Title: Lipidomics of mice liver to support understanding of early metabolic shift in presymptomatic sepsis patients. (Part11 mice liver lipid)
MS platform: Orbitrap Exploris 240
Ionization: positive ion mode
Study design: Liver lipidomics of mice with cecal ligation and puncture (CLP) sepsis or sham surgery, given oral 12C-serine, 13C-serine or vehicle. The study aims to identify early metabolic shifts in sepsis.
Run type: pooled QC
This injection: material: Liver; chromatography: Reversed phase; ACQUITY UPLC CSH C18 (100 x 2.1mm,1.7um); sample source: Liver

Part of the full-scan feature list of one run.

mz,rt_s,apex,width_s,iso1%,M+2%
1071.131,849,4.1e5,3,-,-
1163.184,849,4.1e5,3,-,-
1290.188,849,3.9e5,5,-,-
1224.304,849,4.9e6,4,110,-
1218.257,849,3.1e6,4,-,-
1182.416,849,2.2e6,3,100,102
1202.226,849,1.5e6,3,109,-
983.302,849,1.0e6,3,-,-
1327.315,849,9.3e5,3,-,-
1161.188,849,7.4e5,3,-,-
1268.342,849,6.8e5,17,-,-
1349.154,849,6.7e5,5,79,68
1235.373,849,6.5e5,3,-,-
985.296,849,5.2e5,3,-,-
701.410,849,4.9e5,12,-,-
1206.229,850,4.1e6,4,67,-
888.303,850,2.3e6,3,85,-
770.258,850,1.3e6,3,68,57
1273.257,850,1.1e6,3,-,-
1309.299,850,8.0e5,6,112,-
891.302,850,8.0e5,3,-,-
548.504,850,7.7e5,12,-,-
1253.333,850,6.6e5,3,118,-
1446.379,850,1.4e6,3,-,-
1444.380,850,1.1e6,2,92,-
1448.382,850,7.8e5,3,-,-
1264.340,851,2.0e6,3,66,-
1281.365,852,5.1e6,7,78,-
1321.379,852,4.0e6,5,-,-
203.086,852,3.9e6,4,-,-
359.028,852,3.4e6,4,-,-
758.258,852,2.7e6,3,63,-
285.010,852,1.9e6,4,-,-
227.449,852,1.4e6,4,-,-
445.120,852,1.3e6,4,-,-
341.018,852,9.4e5,4,-,-
1259.332,852,3.4e6,4,110,-
1295.625,852,3.0e6,4,107,-
1335.393,852,3.0e6,5,-,-
1296.104,852,2.9e6,4,-,-
